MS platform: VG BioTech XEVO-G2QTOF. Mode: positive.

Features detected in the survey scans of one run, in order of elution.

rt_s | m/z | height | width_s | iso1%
49 | 1469.313 | 5.0e2 | 1 | 111
49 | 1386.330 | 4.8e2 | 1 | -
49 | 1259.423 | 3.9e2 | 1 | -
49 | 1215.921 | 3.5e2 | 1 | -
49 | 1218.450 | 3.0e2 | 1 | -
49 | 1341.366 | 5.7e2 | 1 | 102
49 | 1301.405 | 4.6e2 | 2 | 85
49 | 1466.306 | 4.4e2 | 2 | -
49 | 1088.484 | 4.3e2 | 2 | -
49 | 966.565 | 4.3e2 | 1 | -
49 | 882.547 | 3.2e2 | 1 | -
49 | 1342.347 | 4.3e2 | 2 | -
49 | 1006.025 | 4.1e2 | 1 | -
49 | 293.848 | 4.1e2 | 2 | -
49 | 1425.331 | 3.9e2 | 1 | 111
49 | 923.539 | 3.9e2 | 1 | -
49 | 922.061 | 3.6e2 | 1 | -
49 | 1257.895 | 3.4e2 | 1 | 228
49 | 1468.300 | 7.1e2 | 2 | 39
49 | 1215.424 | 6.8e2 | 2 | -
49 | 1301.374 | 6.4e2 | 2 | 104
49 | 1256.407 | 4.6e2 | 1 | -
49 | 1006.005 | 4.6e2 | 1 | 58
49 | 1328.373 | 2.7e2 | 0 | -
50 | 922.554 | 6.9e2 | 2 | 54
50 | 1257.412 | 6.5e2 | 2 | 119
50 | 798.608 | 5.8e2 | 2 | -
50 | 1468.327 | 5.5e2 | 2 | 52
50 | 920.543 | 4.2e2 | 1 | -
50 | 1174.964 | 2.9e2 | 1 | -
50 | 1257.390 | 6.0e2 | 1 | 71
50 | 630.697 | 4.2e2 | 2 | -
50 | 1216.922 | 3.3e2 | 2 | 204
50 | 1384.387 | 3.2e2 | 1 | -
50 | 966.534 | 6.9e2 | 2 | -
50 | 1298.374 | 6.3e2 | 1 | -
50 | 882.584 | 5.8e2 | 1 | -
50 | 1004.519 | 5.6e2 | 1 | -
50 | 548.727 | 3.9e2 | 1 | -
50 | 712.637 | 5.3e2 | 1 | -
50 | 1173.435 | 5.1e2 | 1 | -
50 | 1383.360 | 3.6e2 | 1 | -
50 | 714.643 | 2.8e2 | 0 | -
50 | 210.884 | 5.6e2 | 1 | -
50 | 1302.357 | 3.2e2 | 2 | -
50 | 319.874 | 6.9e2 | 1 | -
50 | 878.570 | 7.5e2 | 0 | -
50 | 603.769 | 4.6e2 | 1 | -
50 | 517.800 | 4.8e2 | 1 | -
50 | 571.756 | 4.8e2 | 1 | -
50 | 235.913 | 4.8e2 | 1 | -
50 | 321.871 | 4.4e2 | 1 | -
50 | 558.835 | 4.4e2 | 1 | -
50 | 501.806 | 4.0e2 | 1 | -
50 | 587.774 | 3.4e2 | 1 | -
50 | 418.017 | 3.0e2 | 1 | -
50 | 433.849 | 2.9e2 | 1 | -
51 | 642.795 | 7.0e2 | 1 | -
51 | 448.740 | 6.6e2 | 1 | -
51 | 501.817 | 5.3e2 | 0 | -
51 | 644.788 | 5.2e2 | 1 | -
51 | 474.871 | 4.3e2 | 1 | -
51 | 292.931 | 3.8e2 | 1 | -
51 | 560.835 | 3.2e2 | 1 | -
51 | 380.766 | 3.2e2 | 1 | -
51 | 532.710 | 5.6e2 | 0 | -
51 | 585.775 | 4.7e2 | 1 | -
51 | 183.961 | 4.7e2 | 1 | -
51 | 211.089 | 3.2e2 | 1 | -
51 | 415.835 | 2.8e2 | 1 | -
51 | 198.052 | 6.5e2 | 1 | -
51 | 105.108 | 6.4e2 | 2 | -
51 | 223.990 | 6.0e2 | 1 | -
51 | 345.888 | 4.6e2 | 1 | -
51 | 380.060 | 4.1e2 | 1 | -
51 | 211.083 | 4.4e2 | 1 | -
51 | 249.912 | 4.4e2 | 1 | -
51 | 360.109 | 3.7e2 | 1 | -
51 | 114.893 | 6.9e2 | 1 | -
51 | 321.843 | 6.2e2 | 1 | -
51 | 214.849 | 3.9e2 | 1 | -
51 | 380.066 | 3.8e2 | 1 | -
51 | 296.065 | 5.6e2 | 1 | -
51 | 335.860 | 5.1e2 | 1 | -
51 | 140.070 | 3.3e2 | 1 | -
51 | 342.105 | 6.5e2 | 1 | -
51 | 158.081 | 3.9e2 | 2 | -
51 | 214.838 | 3.9e2 | 1 | -
51 | 125.058 | 4.8e2 | 2 | -
51 | 106.050 | 4.5e2 | 2 | -
51 | 397.858 | 5.6e2 | 1 | -
51 | 410.979 | 3.6e2 | 1 | -
51 | 305.157 | 3.2e2 | 1 | -
51 | 309.056 | 3.0e2 | 1 | -
52 | 222.026 | 7.0e2 | 2 | -
52 | 87.044 | 4.3e2 | 1 | -
52 | 88.040 | 4.2e2 | 1 | -
52 | 74.024 | 3.8e2 | 1 | -
52 | 399.149 | 3.4e2 | 2 | -
52 | 101.071 | 3.1e2 | 1 | -
